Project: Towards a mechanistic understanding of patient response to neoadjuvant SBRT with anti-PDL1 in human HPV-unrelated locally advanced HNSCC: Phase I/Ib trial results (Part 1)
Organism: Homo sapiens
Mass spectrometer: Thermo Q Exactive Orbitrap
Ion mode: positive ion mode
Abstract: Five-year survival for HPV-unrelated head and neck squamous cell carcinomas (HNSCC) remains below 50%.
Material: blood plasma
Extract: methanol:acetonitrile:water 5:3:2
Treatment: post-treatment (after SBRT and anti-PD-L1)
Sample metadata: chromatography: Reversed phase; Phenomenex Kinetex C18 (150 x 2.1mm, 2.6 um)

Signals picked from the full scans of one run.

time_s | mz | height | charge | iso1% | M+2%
137 | 235.169 | 1.9e4 | - | - | -
137 | 402.357 | 1.5e4 | - | - | -
137 | 206.058 | 8.6e3 | - | - | -
137 | 103.087 | 6.2e3 | - | - | -
137 | 241.104 | 5.9e3 | - | - | -
138 | 794.565 | 6.8e3 | - | - | -
138 | 171.138 | 6.7e3 | - | - | -
139 | 389.111 | 3.9e4 | - | - | -
139 | 83.486 | 2.0e4 | - | - | -
139 | 315.093 | 7.7e3 | - | - | -
139 | 391.108 | 7.5e3 | - | - | -
139 | 429.088 | 7.0e3 | - | - | -
139 | 101.037 | 6.8e3 | - | - | -
139 | 214.108 | 6.3e3 | - | - | -
139 | 240.232 | 5.6e3 | - | - | -
139 | 158.056 | 5.1e3 | - | - | -
139 | 615.337 | 1.9e4 | - | - | -
139 | 136.076 | 1.6e4 | - | - | -
139 | 299.079 | 1.5e4 | - | - | -
139 | 224.067 | 1.5e4 | - | - | -
139 | 200.201 | 1.1e4 | - | - | -
139 | 209.154 | 7.8e3 | - | - | -
140 | 632.363 | 2.7e5 | 1 | 31 | 7
140 | 637.319 | 2.0e5 | 1 | 32 | -
140 | 400.342 | 5.8e4 | 1 | 23 | -
140 | 653.293 | 3.3e4 | - | - | -
140 | 660.394 | 3.2e4 | - | - | -
140 | 253.227 | 1.5e4 | - | - | -
140 | 239.095 | 9.6e3 | - | - | -
140 | 460.290 | 8.7e3 | - | - | -
140 | 132.085 | 8.1e3 | - | - | -
140 | 366.373 | 2.4e4 | - | - | -
140 | 399.250 | 1.7e4 | - | - | -
140 | 81.018 | 1.1e4 | - | - | -
140 | 272.258 | 8.7e3 | - | - | -
140 | 83.037 | 7.4e3 | - | - | -
140 | 102.044 | 6.7e3 | - | - | -
140 | 80.025 | 6.6e3 | - | - | -
140 | 114.103 | 6.4e3 | - | - | -
140 | 147.079 | 6.1e3 | - | - | -
140 | 426.357 | 1.3e5 | 1 | 28 | -
140 | 232.985 | 1.2e4 | - | - | -
140 | 219.107 | 6.6e3 | - | - | -
141 | 131.082 | 1.1e5 | - | - | -
141 | 279.159 | 5.3e4 | 1 | 20 | -
141 | 340.357 | 2.3e4 | - | - | -
141 | 134.045 | 1.2e4 | - | - | -
141 | 149.023 | 6.4e4 | - | - | -
141 | 326.378 | 1.9e4 | - | - | -
141 | 301.141 | 1.7e4 | - | - | -
141 | 190.050 | 1.3e4 | - | - | -
141 | 205.086 | 1.1e4 | - | - | -
141 | 182.081 | 8.3e3 | - | - | -
141 | 248.059 | 7.7e3 | - | - | -
141 | 521.343 | 7.1e3 | - | - | -
141 | 146.060 | 6.3e3 | - | - | -
142 | 136.075 | 1.4e4 | - | - | -
142 | 115.076 | 1.1e4 | - | - | -
142 | 156.065 | 1.0e4 | - | - | -
142 | 122.060 | 9.1e3 | - | - | -
142 | 85.061 | 7.8e3 | - | - | -
142 | 99.045 | 6.9e3 | - | - | -
142 | 114.043 | 6.4e3 | - | - | -
142 | 161.078 | 6.4e3 | - | - | -
142 | 818.451 | 1.5e4 | - | - | -
142 | 207.033 | 8.5e3 | - | - | -
142 | 173.128 | 6.0e3 | - | - | -
142 | 151.087 | 5.8e3 | - | - | -
143 | 284.331 | 1.4e4 | - | - | -
143 | 96.922 | 1.2e4 | - | - | -
143 | 153.139 | 1.1e4 | - | - | -
143 | 465.128 | 1.1e4 | - | - | -
143 | 390.112 | 1.0e4 | - | - | -
143 | 114.079 | 6.0e3 | - | - | -
143 | 83.081 | 1.9e4 | - | - | -
143 | 797.585 | 8.8e3 | - | - | -
143 | 256.263 | 8.0e3 | - | - | -
143 | 145.985 | 5.0e3 | - | - | -
144 | 429.088 | 7.3e3 | - | - | -
144 | 129.139 | 1.2e4 | - | - | -
144 | 120.081 | 1.0e4 | - | - | -
144 | 834.598 | 1.0e4 | - | - | -
144 | 111.056 | 9.4e4 | - | - | -
144 | 162.077 | 8.9e3 | - | - | -
144 | 86.072 | 8.5e3 | - | - | -
144 | 169.072 | 8.2e3 | - | - | -
144 | 257.114 | 7.8e3 | - | - | -
144 | 103.956 | 7.8e3 | - | - | -
144 | 71.025 | 6.1e3 | - | - | -
145 | 170.081 | 1.0e4 | - | - | -
145 | 127.062 | 7.5e3 | - | - | -
145 | 157.080 | 5.9e3 | - | - | -
145 | 84.045 | 2.4e5 | - | - | -
145 | 660.394 | 2.0e5 | 1 | 47 | 10
145 | 665.350 | 2.0e5 | 1 | 36 | 8
145 | 118.050 | 1.5e5 | - | - | -
145 | 688.425 | 3.6e4 | - | - | -
145 | 681.324 | 2.8e4 | - | - | -
145 | 643.368 | 2.0e4 | - | - | -
145 | 241.074 | 1.3e4 | - | - | -
145 | 281.051 | 1.1e4 | - | - | -
145 | 180.065 | 8.6e3 | - | - | -
145 | 143.045 | 7.6e3 | - | - | -
146 | 234.098 | 8.2e3 | - | - | -
146 | 167.081 | 7.8e3 | - | - | -
146 | 156.102 | 6.8e3 | - | - | -
146 | 101.037 | 6.1e3 | - | - | -
146 | 146.060 | 5.9e3 | - | - | -
146 | 174.149 | 5.7e3 | - | - | -
147 | 158.056 | 7.1e3 | - | - | -
147 | 129.139 | 1.3e4 | - | - | -
147 | 112.896 | 1.2e4 | - | - | -
147 | 794.565 | 5.8e3 | - | - | -
148 | 70.041 | 7.6e3 | - | - | -
148 | 85.068 | 1.6e4 | - | - | -
148 | 795.571 | 9.8e3 | - | - | -
148 | 74.097 | 2.8e5 | - | - | -
148 | 846.483 | 3.0e4 | - | - | -
148 | 851.438 | 2.8e4 | - | - | -
148 | 83.040 | 2.0e4 | - | - | -
148 | 798.539 | 1.1e4 | - | - | -
148 | 771.571 | 1.0e4 | - | - | -
148 | 96.922 | 9.9e3 | - | - | -
148 | 796.524 | 8.8e3 | - | - | -
148 | 157.080 | 8.6e3 | - | - | -
148 | 173.128 | 8.0e3 | - | - | -
148 | 525.374 | 7.8e3 | - | - | -
148 | 542.321 | 7.7e3 | - | - | -
148 | 521.343 | 7.6e3 | - | - | -
148 | 236.998 | 7.0e3 | - | - | -
148 | 130.123 | 6.9e3 | - | - | -
148 | 118.065 | 6.6e3 | - | - | -
148 | 150.077 | 6.5e3 | - | - | -
148 | 154.050 | 6.3e3 | - | - | -
149 | 168.065 | 1.1e4 | - | - | -
149 | 161.078 | 9.8e3 | - | - | -
149 | 256.263 | 9.1e3 | - | - | -
149 | 181.026 | 8.2e3 | - | - | -
149 | 171.138 | 6.2e3 | - | - | -
149 | 99.045 | 8.4e3 | - | - | -
149 | 82.042 | 8.0e3 | - | - | -
149 | 281.051 | 7.2e3 | - | - | -
149 | 160.097 | 6.4e3 | - | - | -
150 | 67.030 | 7.3e3 | - | - | -
150 | 391.284 | 7.2e3 | - | - | -
150 | 111.067 | 8.3e3 | - | - | -
151 | 85.053 | 9.4e3 | - | - | -
151 | 595.135 | 1.1e4 | - | - | -
151 | 130.050 | 1.8e5 | - | - | -
151 | 120.056 | 1.0e5 | - | - | -
151 | 119.053 | 1.2e4 | - | - | -
151 | 115.095 | 8.0e3 | - | - | -
151 | 89.060 | 7.6e3 | - | - | -
151 | 219.123 | 7.5e3 | - | - | -
151 | 122.061 | 6.4e3 | - | - | -
151 | 196.091 | 6.2e3 | - | - | -
152 | 612.167 | 9.0e3 | - | - | -
152 | 86.037 | 7.9e3 | - | - | -
152 | 654.331 | 7.6e4 | 1 | 36 | -
152 | 637.305 | 6.3e4 | 1 | 35 | -
152 | 139.158 | 9.7e3 | - | - | -
152 | 141.015 | 9.7e3 | - | - | -
152 | 189.077 | 6.8e3 | - | - | -
152 | 539.147 | 6.1e3 | - | - | -
153 | 430.389 | 2.1e4 | - | - | -
153 | 279.232 | 1.7e4 | - | - | -
153 | 682.362 | 1.5e4 | - | - | -
153 | 610.183 | 1.2e4 | - | - | -
153 | 102.068 | 7.8e3 | - | - | -
153 | 343.295 | 3.3e4 | - | - | -
153 | 82.638 | 2.3e4 | - | - | -
153 | 85.068 | 2.0e4 | - | - | -
153 | 240.232 | 1.6e4 | - | - | -
153 | 776.607 | 9.3e3 | - | - | -
153 | 123.069 | 6.7e3 | - | - | -
153 | 140.036 | 6.5e3 | - | - | -
154 | 428.373 | 1.4e4 | - | - | -
154 | 531.273 | 1.3e4 | - | - | -
154 | 219.107 | 1.2e4 | - | - | -
154 | 223.988 | 9.2e3 | - | - | -
154 | 215.104 | 8.2e3 | - | - | -
154 | 200.201 | 8.2e3 | - | - | -
154 | 140.126 | 8.0e3 | - | - | -
154 | 127.074 | 7.9e3 | - | - | -
154 | 143.045 | 7.5e3 | - | - | -
154 | 168.113 | 7.2e3 | - | - | -
154 | 180.113 | 7.4e3 | - | - | -
154 | 137.065 | 1.0e4 | - | - | -
154 | 135.003 | 9.9e3 | - | - | -
154 | 109.059 | 9.4e3 | - | - | -
155 | 83.486 | 2.1e4 | - | - | -
155 | 121.040 | 8.4e3 | - | - | -
155 | 512.415 | 8.0e3 | - | - | -
155 | 85.062 | 7.4e3 | - | - | -
155 | 556.441 | 9.6e3 | - | - | -
155 | 156.041 | 9.5e3 | - | - | -
155 | 726.559 | 8.4e3 | - | - | -
155 | 119.082 | 7.6e3 | - | - | -
155 | 172.169 | 7.4e3 | - | - | -
156 | 104.107 | 3.8e5 | - | - | -
